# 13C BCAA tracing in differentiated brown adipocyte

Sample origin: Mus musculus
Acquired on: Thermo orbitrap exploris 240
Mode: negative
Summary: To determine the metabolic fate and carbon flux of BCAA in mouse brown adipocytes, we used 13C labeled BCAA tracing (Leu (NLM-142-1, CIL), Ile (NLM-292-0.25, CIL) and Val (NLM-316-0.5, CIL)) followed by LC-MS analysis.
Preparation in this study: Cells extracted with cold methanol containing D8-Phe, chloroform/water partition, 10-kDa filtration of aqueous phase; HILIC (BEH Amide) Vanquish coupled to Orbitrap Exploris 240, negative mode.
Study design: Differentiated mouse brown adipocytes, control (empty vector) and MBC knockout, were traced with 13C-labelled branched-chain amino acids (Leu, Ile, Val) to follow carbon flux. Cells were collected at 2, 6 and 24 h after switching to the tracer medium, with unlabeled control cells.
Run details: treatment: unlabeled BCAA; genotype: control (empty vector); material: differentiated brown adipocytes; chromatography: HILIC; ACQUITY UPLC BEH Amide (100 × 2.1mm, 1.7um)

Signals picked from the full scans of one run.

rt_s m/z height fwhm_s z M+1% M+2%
592 173.9575 6.4e5 5 - - -
592 166.9837 3.9e5 21 1 4 9
592 223.0200 2.5e5 91 - - -
593 119.0350 4.3e5 35 - - -
593 233.9243 1.8e5 72 - - -
593 311.9018 1.2e5 56 - - -
593 116.9345 7.8e4 68 - - -
594 126.9051 1.6e5 10 - - -
594 114.9363 1.4e5 69 - - -
594 234.9215 1.3e5 66 - - -
594 304.9280 7.9e4 59 - - -
594 112.9856 1.1e6 32 - - -
594 133.0143 8.7e5 8 - - -
594 336.9644 1.0e5 70 - - -
594 364.8888 9.3e4 44 - - -
595 310.9022 5.4e5 62 - - -
595 286.9121 4.9e5 56 - - -
596 191.0198 1.0e6 7 - - -
596 196.9943 5.6e5 92 - - -
596 254.8820 2.3e5 20 - - -
596 332.8596 8.6e4 48 - - -
596 312.8991 8.4e4 54 - - -
597 210.9316 6.1e5 45 - - -
597 252.8842 2.2e5 51 - - -
598 235.1816 2.5e5 12 1 16 -
598 370.8683 1.1e5 59 - - -
598 254.9611 2.6e5 75 - - -
598 184.9379 1.9e5 80 - - -
599 162.9559 2.2e5 5 - - -
600 474.8425 2.2e5 16 1 30 -
600 209.9342 1.6e5 46 1 21 -
600 252.9244 1.5e5 13 - - -
600 396.8648 1.3e5 21 - - -
601 135.9451 6.1e5 7 - - -
601 394.9741 2.7e5 13 1 8 44
601 414.8755 2.4e5 17 1 28 17
601 164.9514 9.9e4 13 - - -
602 348.9343 1.1e5 17 1 25 18
602 236.9880 7.6e4 19 - - -
603 73.0295 2.7e5 13 - - -
603 96.9601 9.7e4 28 - - -
603 340.9236 1.9e5 27 - - -
603 360.9343 1.1e5 36 - - -
605 94.9806 3.9e5 62 - - -
606 181.0094 1.1e5 21 - - -
608 336.8987 1.1e6 28 1 24 13
608 418.9012 2.3e5 27 - - -
611 73.0295 2.8e5 24 - - -
611 335.9023 2.8e5 28 - - -
613 94.9806 8.2e5 8 - - -
616 94.9806 1.0e6 3 - - -
616 275.9354 1.7e5 33 - - -
619 276.9317 6.4e5 36 - - -
619 277.9314 1.2e5 35 1 14 -
620 440.8720 1.4e5 30 - - -
622 257.9248 9.6e4 40 - - -
623 241.0014 1.2e5 32 - - -
623 379.9086 1.2e5 26 - - -
624 343.8981 1.1e5 21 - - -
624 404.9414 8.6e4 29 1 32 -
624 380.9049 2.2e5 28 1 27 -
625 212.0751 8.3e4 49 - - -
627 341.9236 9.8e4 16 - - -
628 339.9268 9.0e5 12 - - -
628 146.9660 7.4e5 10 - - -
629 303.9971 3.7e5 11 - - -
629 356.9410 2.8e5 10 - - -
629 383.9338 1.7e5 9 1 16 10
629 198.9544 1.6e5 42 - - -
629 279.9606 1.2e5 15 - - -
629 303.0007 9.1e4 12 - - -
629 338.9304 2.2e5 12 - - -
629 182.9886 1.6e5 17 - - -
629 382.9375 9.1e4 8 - - -
630 154.9474 4.3e5 4 - - -
630 300.9681 4.2e5 42 - - -
630 91.0401 2.8e5 6 - - -
630 330.9191 1.7e5 43 - - -
630 166.9837 1.7e5 57 - - -
630 222.9907 9.9e4 27 - - -
631 96.9774 4.2e5 5 - - -
631 258.9211 3.4e5 42 - - -
631 151.0612 2.6e5 21 - - -
632 173.9574 3.4e5 6 - - -
632 299.9718 1.2e5 38 - - -
633 179.0381 3.6e5 46 - - -
633 162.9824 2.2e5 244 - - -
635 96.9774 4.9e5 6 - - -
635 257.0155 7.8e4 23 - - -
639 179.0381 3.3e5 12 - - -
639 194.9398 7.7e4 7 - - -
641 96.9774 4.8e5 4 - - -
642 182.9886 2.6e5 24 - - -
644 98.9668 1.7e5 31 - - -
645 96.9698 4.7e5 34 - - -
647 194.9398 9.9e4 3 - - -
649 89.0244 7.9e5 12 - - -
649 95.9802 7.8e5 22 - - -
649 96.9774 5.6e5 8 - - -
652 154.9474 6.1e5 4 - - -
653 96.9774 5.1e5 7 - - -
654 94.9787 1.5e5 9 - - -
656 182.9886 2.4e5 5 - - -
658 179.0381 3.5e5 11 - - -
660 76.9700 1.1e6 5 - - -
660 95.9802 8.1e5 33 - - -
660 173.9575 4.5e5 28 - - -
661 146.9660 5.6e5 28 - - -
663 134.9732 2.0e5 29 - - -
664 96.9774 5.2e5 6 - - -
664 182.9886 2.6e5 7 - - -
665 94.9817 2.4e5 4 - - -
667 146.9660 6.9e5 7 - - -
669 179.0381 4.0e5 12 - - -
671 156.0014 2.0e5 45 - - -
672 134.9732 2.4e5 11 - - -
674 76.9700 1.1e6 5 - - -
674 173.9575 4.8e5 16 - - -
675 154.9474 6.9e5 25 - - -
675 176.9837 1.7e5 32 - - -
677 146.9660 7.8e5 9 - - -
679 174.9550 3.1e5 3 - - -
680 176.9836 2.1e5 13 - - -
681 76.9700 1.1e6 13 - - -
681 146.9660 8.3e5 4 - - -
681 179.0381 4.2e5 18 - - -
684 156.9985 1.5e5 74 - - -
684 173.9575 4.9e5 24 - - -
685 134.9732 2.7e5 21 - - -
689 182.9886 3.2e5 35 - - -
692 146.9660 9.5e5 15 - - -
693 117.9287 2.2e5 66 - - -
696 117.9287 2.1e5 9 - - -
697 96.9774 4.2e5 13 - - -
698 179.0381 4.3e5 10 - - -
698 105.9894 2.0e5 80 - - -
701 176.9836 2.0e5 15 - - -
702 134.9732 2.7e5 11 - - -
703 179.0381 4.0e5 20 - - -
705 96.9774 3.9e5 5 - - -
705 117.9287 2.1e5 3 - - -
710 105.9894 2.2e5 7 - - -
711 134.9732 2.7e5 12 - - -
